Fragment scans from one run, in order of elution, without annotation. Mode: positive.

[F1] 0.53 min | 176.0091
	76.998, Intensität 61
	79.020, Intensität 68
	86.003, Intensität 171
	86.992, Intensität 62
	95.009, Intensität 999
	96.002, Intensität 161
	104.014, Intensität 410
	116.006, Intensität 287
	125.012, Intensität 91
	146.008, Intensität 54

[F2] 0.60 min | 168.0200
	69.994, Intensität 186
	81.991, Intensität 182
	88.008, Intensität 197
	92.994, Intensität 212
	100.000, Intensität 444
	101.998, Intensität 791
	102.969, Intensität 228
	108.018, Intensität 999
	118.999, Intensität 155
	138.991, Intensität 337

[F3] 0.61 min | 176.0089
	77.988, Intensität 79
	86.003, Intensität 405
	87.002, Intensität 71
	95.010, Intensität 999
	96.005, Intensität 52
	104.014, Intensität 249
	107.001, Intensität 115
	116.006, Intensität 229
	117.998, Intensität 98
	146.008, Intensität 97

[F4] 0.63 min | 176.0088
	76.997, Intensität 331
	86.002, Intensität 952
	86.991, Intensität 118
	95.009, Intensität 999
	95.991, Intensität 138
	97.000, Intensität 101
	104.014, Intensität 817
	116.006, Intensität 215
	118.946, Intensität 100
	146.007, Intensität 339

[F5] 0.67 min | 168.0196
	80.008, Intensität 389
	92.994, Intensität 244
	100.000, Intensität 997
	101.997, Intensität 999
	103.000, Intensität 286
	108.018, Intensität 919
	109.016, Intensität 598
	110.012, Intensität 362
	117.022, Intensität 238
	138.018, Intensität 652

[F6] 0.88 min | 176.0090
	76.998, Intensität 68
	86.004, Intensität 388
	94.929, Intensität 83
	95.009, Intensität 999
	104.001, Intensität 154
	104.013, Intensität 200
	116.004, Intensität 297
	118.947, Intensität 46
	138.974, Intensität 43
	146.005, Intensität 142

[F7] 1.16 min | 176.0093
	76.998, Intensität 194
	77.989, Intensität 111
	86.004, Intensität 498
	86.992, Intensität 208
	95.009, Intensität 999
	96.000, Intensität 147
	104.015, Intensität 392
	107.997, Intensität 87
	109.987, Intensität 68
	116.007, Intensität 237

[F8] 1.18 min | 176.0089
	71.009, Intensität 224
	77.992, Intensität 82
	86.001, Intensität 258
	86.994, Intensität 430
	95.010, Intensität 999
	95.995, Intensität 192
	103.952, Intensität 84
	104.015, Intensität 422
	105.015, Intensität 74
	107.000, Intensität 96

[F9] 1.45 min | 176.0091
	77.001, Intensität 95
	86.003, Intensität 321
	88.003, Intensität 53
	94.970, Intensität 60
	95.010, Intensität 999
	104.014, Intensität 169
	107.000, Intensität 82
	116.006, Intensität 363
	125.011, Intensität 89
	146.012, Intensität 54

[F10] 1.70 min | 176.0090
	76.999, Intensität 168
	86.003, Intensität 702
	87.987, Intensität 69
	90.981, Intensität 77
	95.009, Intensität 999
	96.004, Intensität 159
	104.014, Intensität 297
	106.945, Intensität 78
	116.007, Intensität 258
	125.009, Intensität 191

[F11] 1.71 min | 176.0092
	77.987, Intensität 226
	85.959, Intensität 69
	86.002, Intensität 257
	86.992, Intensität 117
	95.009, Intensität 999
	96.007, Intensität 154
	100.978, Intensität 43
	104.014, Intensität 352
	107.001, Intensität 87
	116.006, Intensität 368

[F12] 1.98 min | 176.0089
	75.956, Intensität 118
	76.998, Intensität 82
	86.003, Intensität 434
	86.994, Intensität 169
	95.009, Intensität 999
	104.014, Intensität 280
	107.997, Intensität 91
	116.006, Intensität 307
	125.015, Intensität 197
	146.007, Intensität 105

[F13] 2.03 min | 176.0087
	76.997, Intensität 372
	86.004, Intensität 229
	95.009, Intensität 999
	95.998, Intensität 300
	104.015, Intensität 420
	108.993, Intensität 76
	109.986, Intensität 76
	116.006, Intensität 220
	125.008, Intensität 104
	146.007, Intensität 143

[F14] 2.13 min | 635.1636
	151.037, Intensität 141
	249.076, Intensität 234
	287.025, Intensität 262
	305.032, Intensität 282
	323.042, Intensität 999
	341.051, Intensität 209
	349.079, Intensität 785
	430.102, Intensität 939
	449.069, Intensität 191
	535.089, Intensität 239

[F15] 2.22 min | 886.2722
	255.065, Intensität 999
	256.068, Intensität 291
	273.073, Intensität 218
	307.060, Intensität 250
	309.075, Intensität 200
	363.088, Intensität 374
	381.101, Intensität 382
	399.109, Intensität 380
	417.115, Intensität 411
	435.129, Intensität 669

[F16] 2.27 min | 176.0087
	86.003, Intensität 555
	86.995, Intensität 99
	95.009, Intensität 999
	95.998, Intensität 111
	100.980, Intensität 99
	104.012, Intensität 440
	107.001, Intensität 87
	116.006, Intensität 434
	125.008, Intensität 79
	146.008, Intensität 181

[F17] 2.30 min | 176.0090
	76.998, Intensität 163
	77.986, Intensität 96
	86.003, Intensität 427
	94.987, Intensität 79
	95.009, Intensität 999
	95.998, Intensität 101
	104.015, Intensität 409
	106.999, Intensität 102
	116.005, Intensität 531
	146.008, Intensität 119

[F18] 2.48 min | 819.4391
	297.103, Intensität 261
	299.117, Intensität 500
	300.120, Intensität 171
	315.112, Intensität 379
	316.116, Intensität 239
	317.127, Intensität 999
	318.131, Intensität 162
	557.263, Intensität 190
	558.269, Intensität 401
	559.279, Intensität 959

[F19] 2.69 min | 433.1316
	79.021, Intensität 999
	131.050, Intensität 436
	149.060, Intensität 260
	159.046, Intensität 302
	160.050, Intensität 286
	161.059, Intensität 305
	171.045, Intensität 168
	197.054, Intensität 201
	291.101, Intensität 183
	319.093, Intensität 580

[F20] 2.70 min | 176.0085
	76.998, Intensität 143
	86.003, Intensität 250
	86.989, Intensität 81
	95.009, Intensität 999
	96.001, Intensität 101
	97.005, Intensität 92
	98.986, Intensität 54
	104.015, Intensität 450
	116.006, Intensität 316
	125.010, Intensität 65

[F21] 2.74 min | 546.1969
	147.080, Intensität 173
	161.097, Intensität 126
	171.082, Intensität 78
	189.092, Intensität 999
	356.099, Intensität 71
	385.110, Intensität 142
	417.136, Intensität 90
	461.123, Intensität 73
	493.154, Intensität 342
	511.147, Intensität 86

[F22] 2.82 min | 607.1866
	79.023, Intensität 425
	173.097, Intensität 999
	191.108, Intensität 306
	261.087, Intensität 200
	299.063, Intensität 186
	315.084, Intensität 428
	349.098, Intensität 207
	357.113, Intensität 187
	511.161, Intensität 504
	512.168, Intensität 231

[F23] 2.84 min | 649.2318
	155.086, Intensität 229
	173.096, Intensität 999
	191.107, Intensität 620
	303.125, Intensität 148
	331.118, Intensität 170
	427.153, Intensität 173
	475.177, Intensität 148
	535.194, Intensität 908
	536.201, Intensität 246
	553.207, Intensität 432

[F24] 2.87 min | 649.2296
	173.096, Intensität 999
	189.097, Intensität 232
	191.106, Intensität 749
	303.125, Intensität 151
	331.119, Intensität 243
	385.156, Intensität 280
	427.152, Intensität 139
	477.190, Intensität 138
	535.195, Intensität 754
	553.209, Intensität 294

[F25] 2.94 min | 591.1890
	79.021, Intensität 318
	147.045, Intensität 260
	173.096, Intensität 999
	191.108, Intensität 794
	273.077, Intensität 220
	387.121, Intensität 279
	407.148, Intensität 231
	435.143, Intensität 371
	495.167, Intensität 739
	496.166, Intensität 263

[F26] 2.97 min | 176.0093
	74.976, Intensität 102
	77.987, Intensität 151
	86.003, Intensität 580
	86.993, Intensität 191
	95.009, Intensität 999
	96.000, Intensität 121
	99.005, Intensität 89
	104.015, Intensität 382
	116.006, Intensität 538
	125.011, Intensität 144

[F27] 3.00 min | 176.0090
	76.999, Intensität 168
	86.002, Intensität 836
	86.992, Intensität 130
	95.009, Intensität 999
	96.001, Intensität 182
	104.014, Intensität 177
	107.001, Intensität 201
	116.005, Intensität 453
	117.003, Intensität 168
	146.006, Intensität 364

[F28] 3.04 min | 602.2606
	149.059, Intensität 178
	173.096, Intensität 999
	191.107, Intensität 389
	369.112, Intensität 139
	387.120, Intensität 170
	417.144, Intensität 269
	427.156, Intensität 164
	477.156, Intensität 288
	495.164, Intensität 592
	535.195, Intensität 437

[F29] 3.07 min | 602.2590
	155.086, Intensität 225
	173.096, Intensität 999
	174.100, Intensität 185
	189.091, Intensität 169
	191.106, Intensität 639
	331.119, Intensität 166
	495.168, Intensität 214
	535.196, Intensität 945
	536.197, Intensität 255
	553.204, Intensität 375

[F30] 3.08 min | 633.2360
	155.086, Intensität 152
	173.096, Intensität 944
	191.106, Intensität 735
	429.172, Intensität 153
	477.194, Intensität 136
	495.202, Intensität 164
	519.205, Intensität 159
	537.212, Intensität 999
	538.214, Intensität 255
	555.224, Intensität 303

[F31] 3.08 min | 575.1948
	79.021, Intensität 999
	131.049, Intensität 478
	149.059, Intensität 559
	317.101, Intensität 196
	345.072, Intensität 236
	363.087, Intensität 217
	387.125, Intensität 229
	437.159, Intensität 591
	447.151, Intensität 208
	497.182, Intensität 619

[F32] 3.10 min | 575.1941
	79.021, Intensität 999
	131.049, Intensität 325
	149.059, Intensität 519
	345.077, Intensität 173
	355.058, Intensität 182
	363.088, Intensität 133
	381.095, Intensität 148
	437.163, Intensität 433
	465.153, Intensität 136
	497.178, Intensität 363

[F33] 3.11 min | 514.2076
	131.049, Intensität 926
	149.060, Intensität 999
	317.102, Intensität 289
	355.062, Intensität 538
	363.086, Intensität 615
	381.097, Intensität 416
	387.122, Intensität 306
	405.132, Intensität 347
	437.156, Intensität 660
	497.184, Intensität 337

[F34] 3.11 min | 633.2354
	155.085, Intensität 295
	172.090, Intensität 176
	173.097, Intensität 999
	189.091, Intensität 847
	191.104, Intensität 542
	315.125, Intensität 215
	411.153, Intensität 182
	465.154, Intensität 250
	519.203, Intensität 516
	537.211, Intensität 597

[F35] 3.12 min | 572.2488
	79.020, Intensität 891
	149.060, Intensität 664
	161.096, Intensität 414
	175.111, Intensität 451
	189.092, Intensität 999
	191.107, Intensität 694
	333.103, Intensität 409
	435.150, Intensität 729
	495.164, Intensität 417
	537.219, Intensität 566

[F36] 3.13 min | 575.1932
	79.021, Intensität 999
	131.050, Intensität 413
	149.062, Intensität 392
	276.076, Intensität 112
	355.070, Intensität 136
	381.092, Intensität 124
	405.132, Intensität 127
	419.148, Intensität 113
	437.158, Intensität 120
	497.180, Intensität 205

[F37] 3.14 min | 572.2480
	161.096, Intensität 178
	171.080, Intensität 137
	173.097, Intensität 75
	189.091, Intensität 999
	190.093, Intensität 111
	445.162, Intensität 98
	461.198, Intensität 111
	477.190, Intensität 103
	505.187, Intensität 137
	537.214, Intensität 229

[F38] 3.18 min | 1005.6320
	147.116, Intensität 242
	161.132, Intensität 149
	189.127, Intensität 182
	207.138, Intensität 999
	208.141, Intensität 144
	225.149, Intensität 855
	226.152, Intensität 148
	243.159, Intensität 280
	449.291, Intensität 158
	467.301, Intensität 175

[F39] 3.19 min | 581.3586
	207.137, Intensität 102
	208.114, Intensität 52
	232.116, Intensität 156
	238.088, Intensität 60
	250.121, Intensität 115
	260.109, Intensität 52
	266.118, Intensität 89
	280.131, Intensität 92
	506.281, Intensität 68
	581.358, Intensität 999

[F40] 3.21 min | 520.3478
	119.086, Intensität 106
	147.116, Intensität 522
	161.133, Intensität 229
	165.128, Intensität 108
	179.143, Intensität 178
	189.127, Intensität 273
	207.138, Intensität 999
	208.140, Intensität 142
	225.148, Intensität 974
	243.159, Intensität 161

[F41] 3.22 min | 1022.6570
	195.137, Intensität 184
	207.137, Intensität 999
	225.148, Intensität 764
	226.152, Intensität 174
	241.143, Intensität 424
	243.159, Intensität 207
	503.326, Intensität 177
	521.272, Intensität 227
	523.288, Intensität 945
	525.298, Intensität 176

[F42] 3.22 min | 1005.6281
	147.117, Intensität 211
	165.128, Intensität 160
	179.148, Intensität 160
	195.138, Intensität 194
	207.139, Intensität 904
	208.142, Intensität 357
	225.150, Intensität 999
	241.142, Intensität 435
	243.158, Intensität 367
	449.286, Intensität 162

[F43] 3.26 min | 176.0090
	76.998, Intensität 200
	77.989, Intensität 114
	86.004, Intensität 405
	86.992, Intensität 78
	95.009, Intensität 999
	95.998, Intensität 127
	104.014, Intensität 331
	116.005, Intensität 259
	125.011, Intensität 166
	146.008, Intensität 82

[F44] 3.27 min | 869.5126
	232.112, Intensität 122
	250.121, Intensität 72
	260.106, Intensität 49
	266.118, Intensität 50
	278.115, Intensität 42
	292.133, Intensität 65
	310.142, Intensität 60
	349.197, Intensität 58
	350.197, Intensität 36
	869.516, Intensität 999

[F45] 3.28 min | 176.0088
	77.990, Intensität 93
	86.003, Intensität 613
	88.003, Intensität 178
	95.008, Intensität 999
	104.014, Intensität 674
	105.013, Intensität 83
	106.999, Intensität 127
	108.994, Intensität 129
	116.005, Intensität 360
	146.008, Intensität 297

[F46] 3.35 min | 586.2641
	161.095, Intensität 130
	171.079, Intensität 95
	175.113, Intensität 117
	189.091, Intensität 999
	191.109, Intensität 79
	403.116, Intensität 104
	461.194, Intensität 81
	505.186, Intensität 104
	519.209, Intensität 77
	537.212, Intensität 239

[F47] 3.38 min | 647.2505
	79.021, Intensität 107
	161.096, Intensität 295
	171.080, Intensität 160
	189.090, Intensität 999
	190.095, Intensität 208
	421.131, Intensität 210
	461.198, Intensität 206
	477.195, Intensität 91
	505.187, Intensität 253
	537.216, Intensität 313

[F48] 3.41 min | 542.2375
	155.085, Intensität 474
	173.097, Intensität 999
	191.108, Intensität 329
	221.059, Intensität 225
	231.027, Intensität 241
	287.094, Intensität 299
	315.086, Intensität 745
	316.090, Intensität 193
	391.114, Intensität 203
	425.162, Intensität 235

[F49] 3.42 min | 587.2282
	119.050, Intensität 115
	133.065, Intensität 145
	157.099, Intensität 99
	173.095, Intensität 186
	175.112, Intensität 999
	176.115, Intensität 544
	278.039, Intensität 78
	451.138, Intensität 134
	452.137, Intensität 199
	453.140, Intensität 82

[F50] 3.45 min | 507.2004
	119.048, Intensität 164
	133.065, Intensität 219
	155.083, Intensität 249
	175.112, Intensität 999
	176.043, Intensität 162
	176.114, Intensität 268
	240.979, Intensität 163
	287.100, Intensität 161
	333.172, Intensität 171
	451.138, Intensität 270

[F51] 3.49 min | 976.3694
	133.062, Intensität 79
	157.099, Intensität 81
	173.097, Intensität 572
	175.112, Intensität 999
	277.033, Intensität 150
	335.124, Intensität 81
	447.178, Intensität 79
	451.138, Intensität 83
	453.153, Intensität 101
	507.204, Intensität 77

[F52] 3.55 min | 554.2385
	155.086, Intensität 415
	158.071, Intensität 194
	173.095, Intensität 999
	174.102, Intensität 114
	191.106, Intensität 433
	345.115, Intensität 180
	477.191, Intensität 160
	519.198, Intensität 244
	537.210, Intensität 288
	538.215, Intensität 116

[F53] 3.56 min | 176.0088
	76.997, Intensität 143
	86.007, Intensität 643
	95.009, Intensität 999
	104.017, Intensität 296
	105.017, Intensität 95
	116.007, Intensität 619
	125.011, Intensität 139
	137.003, Intensität 83
	138.974, Intensität 79
	146.008, Intensität 115

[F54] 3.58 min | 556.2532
	145.100, Intensität 153
	155.085, Intensität 205
	158.071, Intensität 169
	173.095, Intensität 999
	174.101, Intensität 149
	191.107, Intensität 632
	347.125, Intensität 142
	479.214, Intensität 191
	521.218, Intensität 289
	539.226, Intensität 457

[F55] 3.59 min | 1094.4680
	173.094, Intensität 601
	174.103, Intensität 176
	191.107, Intensität 752
	289.143, Intensität 126
	317.085, Intensität 99
	483.170, Intensität 105
	521.213, Intensität 366
	522.218, Intensität 113
	539.228, Intensität 999
	540.232, Intensität 371

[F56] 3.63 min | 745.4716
	147.117, Intensität 301
	161.132, Intensität 135
	171.115, Intensität 128
	179.143, Intensität 135
	189.127, Intensität 201
	207.138, Intensität 999
	225.148, Intensität 859
	243.160, Intensität 209
	449.291, Intensität 210
	467.300, Intensität 137

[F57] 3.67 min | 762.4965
	147.117, Intensität 259
	165.128, Intensität 222
	189.124, Intensität 367
	195.136, Intensität 235
	207.138, Intensität 974
	208.143, Intensität 338
	225.149, Intensität 999
	241.147, Intensität 321
	243.158, Intensität 278
	449.295, Intensität 226

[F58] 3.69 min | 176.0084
	76.997, Intensität 306
	78.978, Intensität 110
	86.003, Intensität 380
	86.991, Intensität 110
	95.010, Intensität 999
	95.999, Intensität 315
	104.014, Intensität 756
	106.998, Intensität 104
	116.005, Intensität 343
	125.012, Intensität 157

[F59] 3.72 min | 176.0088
	77.003, Intensität 74
	77.990, Intensität 167
	86.003, Intensität 233
	95.009, Intensität 999
	95.999, Intensität 91
	97.998, Intensität 120
	104.013, Intensität 264
	107.001, Intensität 96
	116.006, Intensität 281
	125.011, Intensität 172

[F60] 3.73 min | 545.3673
	95.083, Intensität 147
	119.087, Intensität 247
	147.117, Intensität 409
	161.131, Intensität 439
	165.129, Intensität 153
	179.144, Intensität 324
	189.130, Intensität 232
	207.136, Intensität 999
	267.195, Intensität 740
	285.203, Intensität 192

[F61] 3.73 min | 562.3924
	119.086, Intensität 255
	147.118, Intensität 251
	153.092, Intensität 201
	161.132, Intensität 348
	165.131, Intensität 265
	189.128, Intensität 263
	207.139, Intensität 999
	225.148, Intensität 433
	267.197, Intensität 599
	285.204, Intensität 216

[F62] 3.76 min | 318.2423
	84.957, Intensität 133
	91.055, Intensität 33
	103.055, Intensität 186
	105.044, Intensität 65
	121.063, Intensität 999
	162.974, Intensität 77
	180.984, Intensität 62
	206.114, Intensität 32
	291.823, Intensität 103
	318.240, Intensität 82

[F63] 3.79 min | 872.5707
	85.028, Intensität 260
	97.028, Intensität 243
	115.037, Intensität 255
	129.054, Intensität 333
	147.065, Intensität 468
	225.076, Intensität 248
	243.088, Intensität 370
	261.097, Intensität 300
	279.106, Intensität 999
	409.384, Intensität 599

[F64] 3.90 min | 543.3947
	81.033, Intensität 116
	95.050, Intensität 85
	105.069, Intensität 440
	151.112, Intensität 207
	238.216, Intensität 62
	272.200, Intensität 999
	273.202, Intensität 102
	274.219, Intensität 246
	294.182, Intensität 357
	306.181, Intensität 115

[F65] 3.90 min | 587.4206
	81.031, Intensität 113
	105.070, Intensität 167
	121.065, Intensität 568
	151.111, Intensität 198
	179.143, Intensität 149
	272.200, Intensität 558
	273.208, Intensität 105
	274.217, Intensität 259
	316.226, Intensität 999
	338.215, Intensität 127

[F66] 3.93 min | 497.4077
	95.085, Intensität 46
	152.104, Intensität 50
	167.131, Intensität 139
	250.217, Intensität 392
	260.199, Intensität 999
	261.203, Intensität 141
	278.208, Intensität 33

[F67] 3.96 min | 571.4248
	117.070, Intensität 39
	131.086, Intensität 77
	166.122, Intensität 98
	180.138, Intensität 38
	181.145, Intensität 135
	286.217, Intensität 999
	287.219, Intensität 131

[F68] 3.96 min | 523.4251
	81.033, Intensität 69
	95.049, Intensität 55
	151.111, Intensität 63
	166.120, Intensität 52
	181.145, Intensität 61
	238.217, Intensität 999
	239.220, Intensität 119
	273.204, Intensität 51
	286.216, Intensität 367
	287.219, Intensität 112

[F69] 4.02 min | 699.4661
	119.085, Intensität 126
	137.131, Intensität 143
	147.117, Intensität 405
	161.132, Intensität 356
	179.143, Intensität 356
	189.126, Intensität 321
	197.154, Intensität 259
	207.137, Intensität 999
	225.148, Intensität 790
	421.294, Intensität 397

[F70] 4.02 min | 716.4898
	147.116, Intensität 391
	153.092, Intensität 131
	161.133, Intensität 343
	179.142, Intensität 375
	189.128, Intensität 289
	207.136, Intensität 999
	225.147, Intensität 753
	421.292, Intensität 294
	422.304, Intensität 163
	439.306, Intensität 224

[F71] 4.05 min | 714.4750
	149.131, Intensität 415
	161.133, Intensität 308
	189.128, Intensität 228
	195.138, Intensität 365
	207.137, Intensität 999
	213.147, Intensität 511
	225.148, Intensität 837
	241.143, Intensität 435
	243.161, Intensität 217
	437.287, Intensität 663

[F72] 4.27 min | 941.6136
	147.117, Intensität 254
	161.132, Intensität 180
	179.142, Intensität 305
	189.128, Intensität 236
	207.138, Intensität 999
	208.141, Intensität 134
	225.149, Intensität 737
	226.154, Intensität 130
	243.159, Intensität 189
	421.295, Intensität 234

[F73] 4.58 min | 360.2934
	79.020, Intensität 999
	80.024, Intensität 194
	95.086, Intensität 85
	101.099, Intensität 69
	114.090, Intensität 66
	135.113, Intensität 147
	247.240, Intensität 100
	265.254, Intensität 135
	282.280, Intensität 545
	283.284, Intensität 129

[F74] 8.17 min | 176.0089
	76.999, Intensität 89
	86.005, Intensität 584
	86.994, Intensität 113
	95.008, Intensität 999
	97.002, Intensität 53
	104.015, Intensität 413
	116.006, Intensität 80
	125.010, Intensität 169
	137.010, Intensität 97
	146.006, Intensität 104

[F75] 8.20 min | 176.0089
	76.999, Intensität 168
	86.004, Intensität 867
	86.992, Intensität 415
	95.008, Intensität 999
	96.002, Intensität 294
	104.014, Intensität 470
	107.001, Intensität 180
	116.007, Intensität 502
	118.995, Intensität 139
	125.009, Intensität 201

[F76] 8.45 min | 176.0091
	86.003, Intensität 437
	87.998, Intensität 92
	95.009, Intensität 999
	95.084, Intensität 94
	96.002, Intensität 283
	99.992, Intensität 99
	104.018, Intensität 171
	108.997, Intensität 85
	116.005, Intensität 494
	125.008, Intensität 107

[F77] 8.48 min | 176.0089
	76.998, Intensität 72
	78.011, Intensität 70
	86.004, Intensität 332
	95.009, Intensität 999
	96.000, Intensität 176
	104.014, Intensität 349
	106.997, Intensität 183
	116.006, Intensität 370
	125.009, Intensität 115
	146.014, Intensität 61

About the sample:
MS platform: Maxis II HD Bruker q-TOF
Study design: A spectral library of natural product standards from the NIH NGC collection, analysed by untargeted LC-MS/MS in positive ionization mode. Each run is a pooled well of pure compounds from a 96-well plate, so there are no experimental groups to compare.
Preparation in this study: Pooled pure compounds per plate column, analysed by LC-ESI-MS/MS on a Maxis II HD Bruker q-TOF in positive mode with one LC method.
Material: 2-(7-hydroxyoctyl)pentanedioic acid
Run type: standard
Project: NIH NGC Natural Products 2406 Standards analyzed by untargeted LC-MS/MS in positive ionization mode - part 1
MassIVE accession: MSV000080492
